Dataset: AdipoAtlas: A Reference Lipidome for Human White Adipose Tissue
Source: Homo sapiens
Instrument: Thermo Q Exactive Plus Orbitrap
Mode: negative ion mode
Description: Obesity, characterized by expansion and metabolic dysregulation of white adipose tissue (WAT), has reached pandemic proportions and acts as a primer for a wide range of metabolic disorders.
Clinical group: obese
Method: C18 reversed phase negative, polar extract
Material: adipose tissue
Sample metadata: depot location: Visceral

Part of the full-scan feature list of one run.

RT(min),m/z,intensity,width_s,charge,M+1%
1.06,302.101,2.0e5,10,-,-
1.06,690.879,5.3e4,10,-,-
1.06,231.087,4.9e4,13,-,-
1.07,135.031,1.1e6,4,-,-
1.07,213.015,6.4e5,9,1,8
1.07,285.095,3.3e5,9,-,-
1.07,241.069,3.1e5,10,-,-
1.07,139.897,2.5e5,9,-,-
1.07,145.050,2.1e5,14,-,-
1.07,497.334,1.8e5,13,-,-
1.07,189.057,1.6e5,9,-,-
1.07,276.955,8.5e4,7,-,-
1.07,208.918,8.3e4,10,-,-
1.07,181.050,7.2e4,13,-,-
1.07,169.050,6.1e4,14,-,-
1.07,188.061,4.8e4,5,-,-
1.08,147.066,4.1e5,13,-,-
1.08,218.111,2.0e5,11,1,12
1.08,174.002,8.5e4,11,-,-
1.08,186.052,8.1e4,11,-,-
1.08,189.077,7.7e4,12,-,-
1.08,230.958,4.4e4,8,-,-
1.09,203.092,9.4e4,13,-,-
1.09,228.960,8.6e4,10,-,-
1.09,203.082,7.5e4,10,-,-
1.09,253.069,6.0e4,12,-,-
1.09,154.062,5.8e4,12,-,-
1.09,133.050,5.7e4,15,-,-
1.10,115.040,3.7e5,16,-,-
1.10,215.092,1.5e5,15,-,-
1.10,179.057,9.2e4,8,-,-
1.10,346.196,7.2e4,13,-,-
1.10,241.125,6.0e4,11,-,-
1.10,131.061,5.4e4,9,-,-
1.10,187.061,5.0e4,10,-,-
1.11,159.066,2.0e5,13,-,-
1.11,103.040,1.8e5,13,-,-
1.11,115.021,1.2e5,11,-,-
1.11,157.050,1.1e5,15,-,-
1.11,127.040,9.7e4,18,-,-
1.11,201.077,9.5e4,13,-,-
1.11,260.069,7.4e4,10,-,-
1.11,113.061,4.7e4,21,-,-
1.11,261.134,4.7e4,16,-,-
1.11,201.038,4.6e4,11,-,-
1.11,768.899,4.5e4,9,-,-
1.11,187.042,4.3e4,4,-,-
1.11,260.932,1.2e6,11,1,10
1.11,196.025,9.0e5,8,1,10
1.11,271.166,2.3e5,12,-,-
1.11,171.066,1.8e5,16,-,-
1.11,384.250,1.7e5,12,-,-
1.11,345.155,1.6e5,13,-,-
1.11,564.936,1.1e5,12,-,-
1.11,183.066,6.5e4,16,-,-
1.11,227.092,6.3e4,9,-,-
1.11,700.911,6.2e4,11,-,-
1.11,138.056,5.9e4,13,-,-
1.11,367.158,5.6e4,16,-,-
1.11,306.879,4.5e4,6,-,-
1.11,245.103,4.3e4,10,-,-
1.11,254.064,4.1e4,8,-,-
1.12,129.056,3.9e5,17,-,-
1.12,161.082,2.0e5,14,-,-
1.12,264.927,1.6e5,11,-,-
1.12,195.066,9.3e4,12,-,-
1.12,172.098,8.0e4,10,-,-
1.12,206.082,7.1e4,13,-,-
1.12,257.103,6.6e4,10,-,-
1.12,165.029,5.6e4,9,-,-
1.12,125.061,4.7e4,11,-,-
1.13,117.056,3.4e5,14,-,-
1.13,496.949,1.2e5,15,-,-
1.13,632.924,8.8e4,10,-,-
1.13,255.085,8.0e4,12,-,-
1.13,122.033,7.8e4,9,-,-
1.14,186.077,2.7e5,9,-,-
1.15,141.056,5.3e4,16,-,-
1.16,199.059,9.9e4,11,-,-
1.16,183.005,8.2e4,14,-,-
1.16,135.045,7.7e4,10,-,-
1.16,227.092,7.5e4,8,-,-
1.16,352.057,5.7e4,10,-,-
1.16,236.096,4.5e4,9,-,-
1.16,127.076,4.2e4,18,-,-
1.17,143.071,3.0e5,12,1,9
1.17,180.016,1.4e5,9,-,-
1.17,229.108,1.0e5,12,-,-
1.17,734.828,6.1e4,8,-,-
1.17,220.101,4.6e4,13,-,-
1.17,388.996,1.1e6,7,1,19
1.17,121.029,9.1e5,14,-,-
1.17,167.071,1.5e5,11,-,-
1.17,270.961,1.4e5,11,-,-
1.17,598.853,1.3e5,8,-,-
1.17,446.906,1.1e5,11,-,-
1.17,171.947,1.1e5,15,-,-
1.17,144.045,1.1e5,10,-,-
1.17,207.060,9.9e4,8,-,-
1.17,666.841,9.2e4,9,-,-
1.17,259.119,7.1e4,11,-,-
1.17,650.868,7.0e4,7,-,-
1.17,223.097,4.8e4,17,-,-
1.17,392.895,4.8e4,13,-,-
1.17,158.082,4.7e4,15,-,-
1.17,191.082,4.4e4,9,-,-
1.18,163.033,1.1e6,9,1,9
1.18,187.097,1.1e6,10,1,10
1.18,131.071,8.5e5,10,1,7
1.18,201.113,3.6e5,13,-,-
1.18,185.082,2.8e5,18,1,9
1.18,325.059,2.7e5,6,1,20
1.18,199.097,2.4e5,12,1,12
1.18,151.040,2.2e5,14,1,12
1.18,198.041,1.6e5,11,-,-
1.18,165.068,1.5e5,12,-,-
1.18,213.113,1.4e5,13,-,-
1.18,245.139,1.4e5,11,-,-
1.18,243.124,1.3e5,15,-,-
1.18,137.024,1.2e5,15,-,-
1.18,514.893,1.1e5,9,-,-
1.18,155.071,1.0e5,15,-,-
1.18,231.124,1.0e5,13,-,-
1.18,582.881,9.7e4,7,-,-
1.18,197.082,8.5e4,18,-,-
1.18,236.078,8.3e4,10,-,-
1.18,181.087,7.9e4,12,-,-
1.18,257.139,7.0e4,18,-,-
1.18,450.918,6.2e4,6,-,-
1.18,272.959,5.9e4,11,-,-
1.18,179.071,5.7e4,11,-,-
1.18,241.108,5.6e4,11,-,-
1.18,188.111,5.1e4,10,-,-
1.18,257.103,4.8e4,4,-,-
1.18,273.134,4.8e4,15,-,-
1.18,386.858,4.8e4,12,-,-
1.18,435.002,4.6e4,7,-,-
1.18,209.082,4.5e4,10,-,-
1.18,718.855,4.4e4,7,-,-
1.19,175.097,2.7e5,11,-,-
1.19,226.971,2.2e5,11,-,-
1.19,228.969,1.2e5,10,-,-
1.19,142.051,5.1e4,10,-,-
1.19,255.124,4.9e4,16,-,-
1.19,386.980,4.8e4,7,-,-
1.19,324.924,4.6e4,9,-,-
1.19,193.090,4.4e4,9,-,-
1.20,219.060,8.7e4,9,-,-
1.20,177.049,6.8e4,10,-,-
1.20,219.124,5.8e4,8,-,-
1.20,208.073,5.0e4,9,-,-
1.20,395.894,4.7e4,18,-,-
1.21,514.284,7.0e4,10,1,37
1.22,262.958,5.4e4,9,-,-
1.22,222.985,5.2e4,11,-,-
1.23,125.097,8.8e4,21,-,-
1.23,193.087,4.7e4,13,-,-
1.23,365.888,4.5e4,11,-,-
1.23,229.144,9.5e4,13,-,-
1.23,193.050,5.5e4,12,-,-
1.24,183.102,3.0e5,11,1,14
1.24,189.113,2.2e5,11,1,12
1.24,211.097,8.6e4,19,-,-
1.25,169.087,3.0e5,22,1,10
1.25,157.087,2.8e5,14,-,-
1.25,228.160,6.8e4,8,-,-
1.25,168.030,6.5e4,13,-,-
1.26,159.102,4.9e5,22,1,11
1.26,239.129,6.7e4,15,-,-
1.26,422.957,5.1e4,8,-,-
1.27,213.074,1.5e5,9,-,-
1.28,209.039,6.4e5,10,1,8
1.28,225.113,1.1e5,15,-,-
1.28,308.935,4.9e4,7,-,-
1.29,126.881,1.4e5,51,-,-
1.29,227.129,1.3e5,16,-,-
1.29,209.095,9.0e4,14,-,-
1.29,310.163,7.1e4,10,-,-
1.29,306.937,6.2e4,6,-,-
1.29,362.826,5.7e4,6,-,-
1.30,138.020,7.1e5,10,1,7
1.30,215.129,1.3e5,16,-,-
1.30,182.021,1.5e5,15,-,-
1.30,190.051,1.3e5,11,-,-
1.30,156.066,1.3e5,9,-,-
1.30,360.828,1.0e5,5,-,-
1.30,358.830,7.6e4,5,-,-
1.30,241.144,7.1e4,32,-,-
1.30,197.118,5.7e4,16,-,-
1.30,145.942,5.0e4,51,-,-
1.30,228.009,4.7e4,7,-,-
1.31,173.118,4.2e5,12,-,-
1.31,150.002,1.5e5,10,-,-
1.31,185.118,1.5e5,15,1,14
1.31,203.129,1.0e5,14,-,-
1.31,566.277,6.7e4,10,-,-
1.31,160.976,4.4e4,4,-,-
1.33,132.868,1.1e6,53,-,-
1.35,498.289,1.0e6,10,1,28
1.35,223.055,1.2e5,10,-,-
